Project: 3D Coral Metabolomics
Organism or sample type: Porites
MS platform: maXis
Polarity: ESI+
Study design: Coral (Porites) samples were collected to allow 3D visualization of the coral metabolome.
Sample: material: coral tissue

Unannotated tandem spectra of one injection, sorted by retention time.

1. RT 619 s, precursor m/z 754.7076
#m/z (Th),Rel. Int.
95.072,136
124.107,185
128.828,138
254.819,246
256.813,157
260.252,141
277.265,220
300.291,183
323.667,136
338.117,136
365.115,141
374.732,185
380.944,143
388.696,145
396.341,185
401.060,136
428.699,363
430.694,589
430.794,143
431.732,190
432.691,999
434.692,694
436.747,272
447.485,141
457.332,141
485.693,183
485.853,138
487.704,265
488.657,938
490.654,617
492.651,295
542.687,143
546.606,169
558.511,223
576.533,150
748.788,157

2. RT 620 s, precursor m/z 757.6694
#m/z (Th),Rel. Int.
95.072,192
130.091,157
133.090,177
142.147,182
163.125,152
186.783,152
198.854,155
254.824,234
256.815,152
276.266,850
301.297,159
312.773,157
314.767,177
330.889,159
357.862,192
370.733,244
372.735,277
374.732,331
376.727,204
380.731,224
428.694,239
430.694,600
432.697,274
434.689,389
436.687,468
485.704,212
488.655,999
490.706,247
544.624,199
546.536,155
546.615,187
548.614,334
558.520,643
559.533,533
577.535,209
738.582,179

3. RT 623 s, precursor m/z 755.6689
#m/z (Th),Rel. Int.
145.036,129
151.103,133
177.111,129
229.004,129
254.815,171
256.815,231
256.867,129
258.815,190
259.241,243
276.261,457
277.266,226
300.282,220
312.791,131
316.778,229
338.299,161
348.177,129
374.733,334
396.346,273
428.701,434
429.732,155
430.697,402
432.691,713
434.687,442
436.685,269
483.695,138
485.692,199
486.657,258
487.691,237
488.655,999
492.652,343
518.319,165
544.615,186
546.610,292
558.518,309
560.519,180
576.525,203

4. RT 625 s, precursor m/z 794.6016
#m/z (Th),Rel. Int.
67.973,64
103.037,60
104.037,106
130.949,62
146.045,59
147.042,64
150.045,77
165.914,70
166.086,61
184.065,999
185.075,111
198.854,87
209.047,101
235.094,67
242.841,64
256.816,76
258.805,69
283.102,64
313.844,63
316.776,72
344.998,69
355.167,74
372.738,89
374.724,62
380.234,60
388.696,59
390.698,94
395.817,70
399.792,56
406.930,61
429.219,69
510.380,63
606.573,70
631.328,65
681.491,81
702.670,57

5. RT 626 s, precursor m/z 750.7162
#m/z (Th),Rel. Int.
100.070,118
115.064,117
198.858,159
227.173,134
243.111,130
248.857,122
256.813,124
258.811,120
296.986,113
318.780,143
361.273,132
370.748,115
371.766,310
372.739,480
374.732,413
376.728,348
398.712,134
424.787,220
425.734,113
427.739,399
428.699,478
428.764,113
429.731,264
430.695,999
432.690,732
434.694,120
434.777,120
480.752,159
481.702,124
483.699,118
485.697,162
486.659,262
487.695,183
520.159,115
541.658,139
567.001,132

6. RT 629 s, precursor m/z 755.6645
#m/z (Th),Rel. Int.
196.860,95
198.852,103
200.849,130
249.726,99
254.818,360
287.089,100
321.179,114
324.934,91
355.181,88
358.756,88
370.741,186
372.736,171
374.729,106
378.799,91
387.896,92
428.700,188
430.692,517
432.690,669
433.722,95
434.689,482
436.678,95
450.702,102
485.697,261
486.655,200
487.695,153
488.652,999
492.722,100
541.667,106
544.608,106
545.658,100
546.618,168
576.944,102
593.694,92
699.507,89
715.441,110
721.734,92

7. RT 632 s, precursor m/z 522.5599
#m/z (Th),Rel. Int.
98.985,91
103.996,90
168.028,97
174.044,120
191.083,110
198.875,78
200.848,66
222.881,78
228.123,105
229.226,70
233.013,90
242.246,102
256.820,101
257.287,77
270.273,149
272.282,69
284.286,75
293.123,93
298.336,109
343.131,90
374.734,83
377.000,110
383.407,82
395.221,72
397.219,67
403.112,69
403.284,77
410.429,82
417.256,74
454.988,77
465.281,69
481.278,93
485.368,121
520.268,70
520.577,161
522.560,999

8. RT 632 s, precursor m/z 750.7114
#m/z (Th),Rel. Int.
165.081,208
211.029,104
231.898,111
254.822,175
256.814,138
258.814,132
262.225,117
312.772,222
314.772,124
316.770,176
367.782,117
370.738,180
371.777,124
372.732,789
374.734,441
376.731,206
378.808,122
422.678,109
427.737,432
428.698,506
429.732,291
430.695,999
431.741,115
432.693,997
434.692,281
436.680,118
480.752,104
481.694,157
482.736,113
483.700,152
484.733,106
485.690,311
486.652,362
488.654,108
490.657,129
538.689,139

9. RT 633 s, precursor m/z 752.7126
#m/z (Th),Rel. Int.
198.856,197
256.813,399
256.854,197
359.138,172
372.736,178
374.731,250
376.727,229
425.735,197
427.737,267
428.696,207
429.297,197
429.736,215
430.696,622
431.721,417
432.689,659
434.683,361
478.729,175
480.741,307
482.742,202
483.701,716
485.695,401
486.657,377
487.693,576
488.655,999
490.651,312
502.185,180
535.743,447
536.699,377
537.747,172
538.698,469
539.662,242
540.695,549
541.657,498
543.662,269
544.619,264
591.702,199

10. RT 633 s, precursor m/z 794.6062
#m/z (Th),Rel. Int.
104.099,145
124.988,165
138.897,145
146.044,218
168.023,162
176.075,142
184.067,999
184.097,198
185.067,159
216.046,162
223.095,156
226.036,151
229.164,184
230.149,162
242.275,159
283.115,184
337.883,190
339.115,148
376.364,159
418.882,148
423.259,173
428.704,218
434.676,145
436.676,142
444.219,167
453.171,151
503.232,148
522.264,156
524.875,212
550.619,162
556.010,151
558.477,148
577.643,151
623.258,140
633.578,176
794.612,148

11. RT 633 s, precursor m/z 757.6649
#m/z (Th),Rel. Int.
82.930,142
97.056,124
115.032,140
151.999,133
153.050,176
184.059,137
187.141,144
190.019,121
245.840,133
256.818,163
276.026,215
290.197,121
299.057,126
299.172,133
312.789,144
314.768,206
370.741,277
374.727,213
376.730,133
383.903,179
390.749,158
430.693,754
430.738,151
432.689,999
434.688,701
434.746,137
486.658,293
487.698,209
488.657,619
489.689,133
490.654,923
494.652,167
544.609,192
546.615,463
548.610,195
554.633,133

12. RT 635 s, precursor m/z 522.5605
#m/z (Th),Rel. Int.
98.971,113
102.079,143
104.988,117
107.049,156
139.026,139
147.010,104
148.001,135
151.044,106
166.121,130
172.033,178
184.966,109
193.075,245
198.855,204
215.249,98
231.051,150
233.019,126
234.019,98
240.110,113
242.837,113
247.163,135
256.810,159
258.823,117
270.270,130
284.294,161
298.342,115
299.346,117
312.309,104
327.250,109
340.356,109
353.168,100
423.267,106
451.137,122
485.311,117
519.359,104
520.628,135
522.558,999

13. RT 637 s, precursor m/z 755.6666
#m/z (Th),Rel. Int.
109.058,105
146.044,112
191.136,105
195.111,126
254.819,178
256.814,135
258.816,107
311.204,108
312.784,159
314.772,115
351.978,114
370.733,243
372.735,307
373.781,117
374.728,210
376.733,135
381.757,148
383.754,129
428.697,274
429.738,190
430.692,506
432.690,552
434.689,538
436.684,248
477.288,105
484.747,117
485.701,147
486.661,241
487.699,176
488.653,999
489.763,115
490.652,849
541.648,157
544.601,114
546.614,127
548.616,161

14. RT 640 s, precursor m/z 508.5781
#m/z (Th),Rel. Int.
117.051,153
165.103,99
167.079,140
168.031,147
188.088,198
189.074,137
217.032,135
217.078,81
236.082,145
243.200,130
248.164,112
249.022,147
256.290,130
257.102,112
270.109,109
293.088,168
298.710,122
302.135,137
337.144,119
339.162,114
363.778,112
366.131,125
371.079,84
389.013,99
395.019,140
415.803,122
441.319,99
446.992,122
449.230,112
450.183,122
450.293,86
469.389,94
493.539,119
506.465,92
506.573,125
508.585,999

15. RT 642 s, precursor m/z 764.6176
#m/z (Th),Rel. Int.
151.194,158
157.033,163
177.113,160
195.050,166
197.079,214
198.854,216
223.873,195
247.935,184
254.818,401
256.815,361
272.096,160
298.158,174
312.772,219
314.776,179
361.840,152
370.737,289
372.738,256
374.740,272
376.729,235
378.731,163
428.696,483
430.698,355
432.686,529
434.686,742
436.690,320
438.681,158
444.676,160
488.655,483
490.655,590
498.853,163
546.614,539
548.608,537
550.608,999
552.600,510
554.596,176
606.567,425

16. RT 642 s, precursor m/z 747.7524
#m/z (Th),Rel. Int.
181.087,149
183.213,129
234.028,135
256.816,525
277.136,147
312.776,119
367.771,131
369.778,299
370.736,325
371.773,325
372.734,664
373.780,250
374.733,759
376.723,200
396.768,129
413.670,135
423.750,147
425.737,426
427.732,484
428.694,446
429.727,262
430.690,999
432.695,143
437.756,117
471.269,125
475.801,129
478.736,196
480.738,216
481.714,115
482.738,230
483.702,161
485.694,147
486.655,135
562.996,151
690.523,119
704.989,125

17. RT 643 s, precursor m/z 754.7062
#m/z (Th),Rel. Int.
130.013,111
138.894,102
191.083,115
196.855,166
198.855,166
254.818,303
256.816,134
258.807,224
258.832,118
311.284,113
318.772,136
332.101,107
370.745,127
372.741,189
374.731,102
376.731,219
377.973,185
378.722,224
378.959,95
385.746,100
390.359,99
427.739,145
428.697,187
430.694,733
432.693,999
434.687,597
436.683,352
481.688,100
484.731,107
485.692,227
486.655,294
487.693,240
488.655,856
490.652,770
492.771,104
543.682,102

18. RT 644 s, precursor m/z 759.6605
#m/z (Th),Rel. Int.
184.067,167
196.859,160
198.855,256
200.856,234
254.816,539
256.814,389
258.814,266
260.809,194
312.776,221
314.772,214
370.734,217
372.730,377
374.737,268
376.729,177
385.752,165
388.705,229
391.805,162
423.253,207
427.049,153
428.694,258
430.694,600
432.688,465
434.690,482
436.692,325
438.678,157
439.714,153
442.744,162
486.658,303
487.766,150
488.651,659
490.650,999
491.915,162
544.607,448
546.613,834
548.605,689
587.549,190

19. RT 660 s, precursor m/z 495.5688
#m/z (Th),Rel. Int.
82.929,189
98.910,197
101.051,222
107.956,222
151.001,197
161.107,277
168.032,243
168.072,235
170.032,319
176.059,264
180.033,248
184.880,172
193.078,222
195.092,176
196.865,243
216.915,160
226.006,206
227.134,243
232.065,290
234.190,206
244.840,176
253.042,180
256.826,210
260.814,218
278.130,214
293.130,231
297.246,239
309.107,160
319.934,168
327.168,227
337.120,231
417.183,281
442.792,218
479.976,185
493.262,197
495.569,999

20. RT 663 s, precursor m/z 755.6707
#m/z (Th),Rel. Int.
106.959,130
220.850,111
233.166,136
254.819,310
256.813,123
258.812,264
298.110,124
314.775,123
314.820,111
343.114,111
370.744,314
372.740,208
374.733,137
376.730,267
383.748,124
386.708,123
409.179,111
427.735,147
428.694,126
429.739,210
430.699,435
431.726,123
432.692,971
434.689,470
436.681,364
482.732,191
483.702,134
485.698,143
486.657,492
487.686,182
488.653,897
490.652,999
541.658,113
543.656,156
544.615,200
546.615,442

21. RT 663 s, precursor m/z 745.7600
#m/z (Th),Rel. Int.
115.100,145
142.887,144
174.982,140
175.030,136
193.153,150
203.179,122
233.014,132
254.817,340
256.830,128
311.854,136
312.779,126
314.779,177
316.742,147
316.777,212
364.818,220
367.778,208
369.777,372
370.737,651
371.774,153
372.735,999
373.776,136
374.735,415
422.784,266
423.744,330
424.258,120
425.744,442
426.767,145
427.736,576
428.695,150
429.726,216
430.697,440
473.781,185
477.782,144
478.747,289
480.750,138
481.702,128

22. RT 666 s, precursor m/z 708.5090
#m/z (Th),Rel. Int.
99.030,130
140.057,120
181.112,118
195.005,118
198.855,113
233.028,124
235.030,107
301.041,111
312.773,172
318.775,101
360.933,168
363.782,117
388.715,107
392.117,130
434.688,117
438.056,115
439.197,122
494.410,120
495.268,489
496.277,222
498.276,105
543.319,103
551.325,554
552.331,376
553.334,237
558.059,122
560.495,126
607.389,999
607.967,117
608.389,759
608.844,105
610.395,120
654.156,101
663.455,743
664.455,747
665.457,319

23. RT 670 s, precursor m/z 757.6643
#m/z (Th),Rel. Int.
96.038,135
97.062,190
107.076,139
230.079,146
254.816,195
256.817,462
258.812,230
280.961,170
303.107,144
312.777,328
314.777,163
316.770,137
332.909,165
370.733,137
372.740,572
374.730,511
376.726,163
392.751,151
399.254,151
428.704,158
430.694,611
432.692,393
434.687,256
436.692,316
436.763,156
462.255,137
485.690,195
486.658,323
487.689,246
488.655,999
489.681,279
490.757,139
494.656,200
543.658,253
546.610,490
548.607,458

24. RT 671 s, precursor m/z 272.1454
#m/z (Th),Rel. Int.
65.954,149
103.039,123
107.054,183
123.070,146
124.076,83
132.046,81
139.070,107
147.069,94
148.078,733
149.076,164
150.059,120
156.043,143
172.075,104
179.077,159
184.092,78
185.096,110
189.107,303
193.114,125
197.102,117
198.094,91
200.080,136
201.861,180
202.097,151
204.078,97
214.090,271
214.128,94
219.055,164
228.130,138
230.133,999
231.076,123
231.106,107
231.133,130
232.113,154
244.144,125
255.121,94
260.108,81

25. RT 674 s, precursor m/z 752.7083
#m/z (Th),Rel. Int.
190.010,163
200.859,141
231.078,285
254.820,232
256.820,364
270.795,146
295.189,163
296.191,160
312.784,153
316.771,153
325.957,158
370.737,180
372.734,570
373.770,194
374.731,335
376.730,362
380.969,156
427.740,146
428.698,338
429.736,271
430.697,846
432.503,144
432.688,999
434.688,752
436.685,156
480.751,192
481.698,237
483.696,383
485.697,268
486.655,915
487.692,381
488.653,851
490.650,527
512.560,182
538.706,225
671.089,149

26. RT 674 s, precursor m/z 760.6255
#m/z (Th),Rel. Int.
97.060,131
140.897,163
184.068,131
186.888,135
205.073,125
234.049,125
254.820,325
256.814,180
258.813,270
280.189,143
316.776,188
360.061,121
370.736,153
372.734,343
374.735,235
376.731,170
389.745,121
428.695,215
430.695,439
432.690,531
434.693,174
436.683,298
443.703,149
486.657,329
488.652,417
489.685,165
490.652,705
492.650,593
511.129,125
533.163,135
544.618,298
545.655,270
546.607,500
547.497,123
548.609,999
550.605,433

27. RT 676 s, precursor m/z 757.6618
#m/z (Th),Rel. Int.
110.898,167
169.026,189
196.853,445
214.144,228
237.244,161
254.818,287
256.816,331
258.810,306
272.790,181
321.018,200
360.022,159
370.733,295
372.732,323
374.730,376
385.772,175
385.897,175
418.026,200
428.697,440
430.695,504
432.689,999
432.778,200
432.914,170
434.686,693
434.734,164
435.790,178
436.682,312
486.657,481
487.691,214
488.655,904
491.685,173
544.607,214
545.653,217
546.610,596
546.705,231
548.605,501
601.605,161

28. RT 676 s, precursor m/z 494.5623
#m/z (Th),Rel. Int.
103.995,94
142.889,68
147.105,65
150.012,119
153.148,61
154.086,94
169.081,68
174.025,72
184.968,47
198.846,123
202.038,84
204.063,86
213.136,104
219.089,82
229.138,137
231.077,154
236.164,106
253.031,76
254.244,92
255.043,106
256.812,80
271.105,100
304.263,70
312.056,94
316.139,115
318.082,111
321.162,102
327.983,72
351.235,72
352.245,106
361.007,104
396.885,100
398.955,141
407.181,92
421.203,61
494.562,999

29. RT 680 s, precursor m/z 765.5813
#m/z (Th),Rel. Int.
91.041,147
196.858,461
198.852,141
214.157,145
254.050,137
254.818,735
256.815,614
258.814,256
261.064,151
312.776,149
316.768,242
335.863,181
342.061,149
367.775,173
370.741,314
372.740,365
374.731,278
376.734,153
428.696,276
430.694,606
432.695,801
434.687,177
436.684,135
437.212,139
443.717,179
488.658,528
490.653,999
509.742,137
544.614,135
546.620,336
548.610,490
550.613,469
552.610,254
604.577,473
606.573,248
608.557,177

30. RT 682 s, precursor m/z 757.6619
#m/z (Th),Rel. Int.
123.030,129
129.076,152
174.007,170
193.078,140
254.819,186
256.816,401
281.044,129
298.803,147
312.778,147
314.779,179
355.859,129
370.738,270
372.733,387
374.733,308
376.738,125
383.747,172
409.254,134
428.703,181
429.735,131
430.693,304
432.695,999
434.691,390
436.681,129
443.717,154
485.677,156
486.652,535
487.687,154
488.651,847
492.651,566
493.296,127
494.763,129
541.641,204
543.109,154
544.617,315
546.614,566
548.611,172

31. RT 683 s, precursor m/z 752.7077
#m/z (Th),Rel. Int.
136.041,99
161.013,79
167.153,83
229.979,79
261.115,78
311.158,91
314.783,78
351.001,103
353.172,93
356.189,105
370.736,105
372.733,110
374.731,165
376.729,349
378.722,136
401.728,78
421.183,79
425.736,79
425.781,101
427.741,222
428.698,247
429.736,78
430.695,693
430.800,82
431.721,244
432.691,999
434.690,416
455.751,107
483.687,247
485.694,133
486.653,278
486.723,128
487.691,220
488.650,352
520.379,81
538.695,129

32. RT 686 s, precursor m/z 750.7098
#m/z (Th),Rel. Int.
148.003,98
168.026,128
190.046,96
196.862,96
206.885,163
220.950,123
249.104,116
254.822,220
256.815,179
316.784,117
320.766,101
370.748,146
372.730,473
374.730,217
376.726,226
425.735,99
427.739,594
428.698,506
429.734,244
430.694,632
430.766,101
431.726,179
432.691,999
434.691,110
480.744,123
483.700,266
483.793,98
485.692,128
487.691,150
488.656,287
490.653,155
510.559,146
536.703,148
539.664,107
541.658,145
644.083,99

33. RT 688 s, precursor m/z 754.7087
#m/z (Th),Rel. Int.
101.009,136
107.000,163
123.103,136
133.094,166
196.858,189
217.935,138
233.014,138
254.820,166
256.813,256
260.821,184
278.141,230
279.149,134
286.312,154
312.777,138
367.139,145
370.737,235
372.739,313
374.738,157
376.731,239
401.264,138
427.743,140
428.701,285
429.735,216
430.694,771
432.694,592
434.689,456
436.689,159
483.710,180
485.695,587
486.656,999
487.683,274
488.656,939
492.652,412
543.653,140
546.626,191
561.320,154

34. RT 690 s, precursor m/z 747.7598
#m/z (Th),Rel. Int.
99.066,139
139.054,155
177.103,186
184.067,130
206.886,139
206.940,137
216.915,157
227.191,144
314.777,409
359.983,175
364.818,184
367.786,283
369.783,177
370.741,737
371.769,231
372.735,999
374.732,858
376.730,465
389.266,135
423.742,229
425.744,352
425.816,155
427.739,234
428.698,759
429.728,276
430.695,992
430.758,141
432.694,447
434.682,130
440.849,148
480.741,150
481.705,189
483.705,348
510.570,146
575.038,195
688.964,135

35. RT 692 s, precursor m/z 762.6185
#m/z (Th),Rel. Int.
63.010,138
168.031,159
196.856,237
254.818,426
256.813,330
258.810,194
297.272,138
298.305,168
309.851,136
312.775,134
320.993,142
351.888,142
370.733,295
372.731,553
374.733,172
376.735,222
388.856,209
392.837,136
430.695,317
430.763,140
432.692,273
434.686,276
448.110,144
488.657,416
490.652,273
544.620,153
546.613,456
548.609,676
550.605,999
552.598,181
554.609,168
602.579,202
603.231,138
604.568,226
606.560,149
608.556,179

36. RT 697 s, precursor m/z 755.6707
#m/z (Th),Rel. Int.
124.855,158
196.859,172
198.855,178
254.818,347
256.815,365
258.816,144
299.062,144
314.790,172
370.189,142
370.746,166
372.735,137
374.736,326
376.723,144
403.925,135
410.294,133
422.324,127
428.695,496
430.694,650
431.722,140
432.692,817
434.687,513
436.686,392
479.703,152
485.695,166
486.662,260
487.686,140
487.715,199
488.653,929
490.653,999
492.653,398
520.087,144
544.622,197
546.607,277
546.641,191
548.625,125
638.282,125

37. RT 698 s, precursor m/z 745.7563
#m/z (Th),Rel. Int.
80.931,142
147.045,109
178.110,162
179.099,130
180.891,113
196.856,171
198.856,156
211.041,121
244.163,144
254.819,261
273.127,119
312.775,138
365.780,125
366.813,166
367.784,234
369.784,327
370.738,535
371.773,134
372.737,999
374.731,220
374.772,156
376.735,154
377.832,127
420.793,164
423.739,230
424.779,193
425.740,645
426.773,160
427.738,403
428.700,261
430.696,183
455.359,111
476.755,115
477.774,150
510.564,111
743.640,130

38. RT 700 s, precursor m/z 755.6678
#m/z (Th),Rel. Int.
117.077,77
138.893,80
167.040,85
198.853,105
233.017,77
254.818,132
256.819,82
258.816,82
279.149,83
314.786,88
318.042,80
319.127,77
370.748,137
372.742,228
374.733,203
376.729,126
427.732,76
428.697,209
429.009,88
430.693,566
432.696,377
433.733,99
434.689,355
485.695,156
486.658,295
487.693,120
488.654,999
489.750,83
490.652,917
514.349,80
542.687,114
544.617,186
546.611,126
550.605,77
597.626,85
702.913,77

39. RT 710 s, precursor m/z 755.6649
#m/z (Th),Rel. Int.
187.051,144
196.855,217
198.855,178
200.861,172
254.814,353
256.815,611
291.155,158
316.772,144
369.772,146
370.737,380
372.736,427
374.731,263
376.731,150
385.898,168
428.699,277
430.694,579
432.692,980
434.687,613
436.684,328
484.725,246
485.696,154
486.655,648
488.654,999
488.727,273
489.689,146
543.661,236
544.615,277
546.611,582
548.612,178
550.528,150
550.610,146
604.565,201
606.581,142
612.567,170
631.585,146
664.522,172

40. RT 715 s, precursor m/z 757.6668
#m/z (Th),Rel. Int.
196.859,201
215.877,105
215.985,105
232.053,108
254.817,217
254.851,112
256.814,553
258.815,238
314.770,165
370.740,107
372.739,228
374.734,192
383.747,124
392.752,116
414.800,105
428.699,279
430.694,213
432.693,363
434.693,140
434.909,126
436.686,291
450.683,137
486.652,178
487.696,174
488.655,455
490.650,999
490.785,107
492.653,400
494.456,107
543.660,128
544.618,117
546.617,434
546.694,117
548.609,398
550.613,251
580.610,108
